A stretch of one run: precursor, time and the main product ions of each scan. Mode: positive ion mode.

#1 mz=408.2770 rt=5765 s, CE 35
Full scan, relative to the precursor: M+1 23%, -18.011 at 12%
201.016 (136)
219.221 (81)
281.264 (132)
316.223 (88)
323.188 (165)
342.309 (85)
355.307 (247)
359.070 (164)
372.930 (177)
390.174 (1000)

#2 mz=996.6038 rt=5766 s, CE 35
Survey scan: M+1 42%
315.124 (69)
373.312 (99)
463.270 (58)
475.160 (60)
477.293 (421)
485.557 (64)
785.365 (64)
847.195 (60)
875.409 (346)
979.424 (1000)

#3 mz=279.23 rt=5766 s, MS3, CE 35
94.970 (81)
109.095 (93)
133.153 (70)
136.988 (76)
182.861 (238)
203.230 (127)
221.221 (1000)
237.245 (422)
243.332 (196)
261.260 (199)

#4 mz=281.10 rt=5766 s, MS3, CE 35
173.168 (539)
175.181 (292)
181.455 (294)
211.262 (282)
213.068 (338)
221.334 (217)
239.375 (273)
245.068 (496)
253.262 (381)
263.242 (1000)

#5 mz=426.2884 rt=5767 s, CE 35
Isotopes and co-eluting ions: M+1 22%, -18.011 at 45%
281.226 (167)
317.229 (142)
339.101 (163)
357.308 (132)
377.279 (122)
391.045 (185)
407.240 (355)
408.136 (1000)
409.031 (229)
409.725 (168)

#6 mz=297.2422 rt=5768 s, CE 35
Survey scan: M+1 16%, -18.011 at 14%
197.095 (95)
237.195 (53)
239.249 (178)
253.208 (41)
279.213 (1000)

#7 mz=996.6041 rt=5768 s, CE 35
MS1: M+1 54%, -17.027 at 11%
329.133 (229)
479.218 (128)
531.578 (66)
567.309 (74)
573.070 (85)
593.371 (62)
743.196 (70)
875.383 (428)
891.516 (69)
979.446 (1000)

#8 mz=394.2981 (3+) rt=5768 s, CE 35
183.193 (632)
192.992 (273)
253.302 (209)
264.051 (320)
309.311 (320)
327.485 (389)
341.377 (224)
376.297 (1000)
377.256 (650)
1164.625 (157)

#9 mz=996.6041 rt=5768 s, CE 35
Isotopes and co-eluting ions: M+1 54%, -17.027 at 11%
441.096 (197)
477.119 (152)
479.408 (369)
504.275 (216)
612.256 (181)
659.982 (144)
875.499 (100)
876.552 (839)
979.672 (460)
980.352 (1000)

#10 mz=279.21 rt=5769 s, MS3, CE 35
96.866 (83)
108.986 (51)
121.229 (71)
136.857 (109)
183.069 (151)
203.080 (121)
221.225 (1000)
237.263 (243)
243.469 (113)
261.325 (227)

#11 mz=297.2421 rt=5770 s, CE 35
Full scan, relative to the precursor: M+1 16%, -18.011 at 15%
197.087 (97)
239.230 (155)
279.244 (1000)

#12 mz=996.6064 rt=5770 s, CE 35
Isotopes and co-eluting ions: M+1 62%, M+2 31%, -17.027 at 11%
477.515 (197)
489.295 (207)
505.291 (91)
743.641 (132)
771.526 (151)
823.839 (74)
875.290 (314)
891.659 (115)
904.113 (75)
979.098 (1000)

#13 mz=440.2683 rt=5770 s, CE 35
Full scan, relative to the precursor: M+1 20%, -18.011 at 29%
134.903 (148)
154.962 (153)
259.204 (163)
263.256 (250)
271.919 (148)
282.899 (147)
353.318 (219)
369.084 (162)
373.191 (212)
422.102 (1000)

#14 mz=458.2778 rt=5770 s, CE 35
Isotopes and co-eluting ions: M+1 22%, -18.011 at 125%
231.227 (35)
305.232 (39)
315.201 (57)
408.882 (43)
413.960 (38)
441.252 (1000)

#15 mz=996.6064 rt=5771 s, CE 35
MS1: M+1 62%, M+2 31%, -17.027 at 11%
419.346 (109)
521.864 (142)
524.164 (141)
609.149 (183)
654.153 (154)
876.170 (230)
936.073 (90)
937.494 (94)
979.668 (974)
980.445 (1000)

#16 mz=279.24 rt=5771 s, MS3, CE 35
120.988 (213)
135.147 (84)
137.127 (96)
183.005 (129)
187.345 (109)
203.185 (198)
221.161 (1000)
237.206 (618)
243.304 (101)
261.316 (518)

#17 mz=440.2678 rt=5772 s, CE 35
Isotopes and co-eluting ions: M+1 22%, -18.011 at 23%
177.122 (563)
217.276 (411)
281.270 (1000)
353.306 (490)
386.872 (337)
391.313 (702)
396.431 (773)
408.787 (440)
421.225 (677)
422.274 (408)

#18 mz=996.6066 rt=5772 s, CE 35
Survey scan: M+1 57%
327.653 (171)
329.233 (161)
402.369 (285)
417.284 (162)
477.284 (219)
832.299 (402)
875.244 (231)
883.381 (251)
980.074 (1000)
980.730 (683)

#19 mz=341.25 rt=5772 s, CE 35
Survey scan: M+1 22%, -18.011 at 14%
121.091 (42)
136.994 (42)
143.039 (63)
157.080 (42)
169.047 (52)
172.794 (50)
185.145 (44)
211.030 (129)
229.174 (38)
323.344 (1000)

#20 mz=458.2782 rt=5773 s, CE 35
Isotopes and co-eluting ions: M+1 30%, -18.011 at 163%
205.062 (46)
314.796 (41)
409.162 (54)
412.325 (37)
427.006 (43)
440.251 (273)
441.281 (1000)

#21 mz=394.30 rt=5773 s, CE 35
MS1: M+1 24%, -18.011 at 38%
254.982 (544)
265.233 (433)
284.891 (460)
332.100 (1000)
353.227 (526)
358.689 (505)
363.085 (590)
368.167 (434)
376.064 (787)
376.724 (882)

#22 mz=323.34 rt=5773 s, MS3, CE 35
131.064 (90)
169.172 (203)
182.993 (291)
193.087 (165)
224.872 (103)
245.114 (201)
265.378 (154)
269.300 (133)
295.334 (156)
305.377 (1000)

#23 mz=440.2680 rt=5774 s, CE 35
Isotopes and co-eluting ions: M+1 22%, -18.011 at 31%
127.011 (111)
201.011 (165)
292.026 (141)
311.358 (112)
339.289 (227)
367.034 (144)
372.679 (151)
386.856 (293)
394.251 (122)
422.176 (1000)

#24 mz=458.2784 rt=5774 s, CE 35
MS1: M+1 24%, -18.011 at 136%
136.880 (153)
157.133 (65)
165.101 (67)
332.775 (161)
402.227 (82)
428.009 (69)
439.693 (294)
440.416 (73)
441.126 (1000)
441.743 (147)

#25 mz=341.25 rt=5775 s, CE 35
142.963 (45)
158.992 (33)
168.860 (46)
173.188 (62)
211.097 (76)
247.270 (70)
323.307 (1000)

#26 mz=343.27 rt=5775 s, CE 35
249.055 (66)
307.317 (69)
325.208 (1000)
334.927 (43)

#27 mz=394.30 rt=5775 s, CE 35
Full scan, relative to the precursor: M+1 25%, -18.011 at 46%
174.840 (779)
194.148 (885)
246.876 (245)
284.138 (807)
305.903 (207)
320.386 (187)
323.377 (366)
349.798 (226)
359.173 (428)
375.731 (1000)

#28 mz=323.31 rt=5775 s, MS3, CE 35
109.069 (161)
168.964 (216)
183.044 (166)
197.147 (280)
245.397 (322)
247.368 (146)
277.318 (143)
293.134 (90)
295.312 (210)
305.274 (1000)

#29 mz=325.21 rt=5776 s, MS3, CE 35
120.771 (58)
138.131 (65)
157.223 (67)
181.035 (62)
191.193 (93)
225.113 (110)
228.918 (86)
239.345 (56)
247.274 (169)
307.195 (1000)

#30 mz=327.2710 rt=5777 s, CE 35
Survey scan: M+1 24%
250.285 (80)
279.285 (39)
292.295 (37)
297.090 (121)
310.206 (1000)

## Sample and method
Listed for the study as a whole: food metagenome, blank sample
MS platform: LTQ-FT (Thermo Fisher Scientific)
Sample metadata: organism: food metagenome; food: Liquid milk
Title: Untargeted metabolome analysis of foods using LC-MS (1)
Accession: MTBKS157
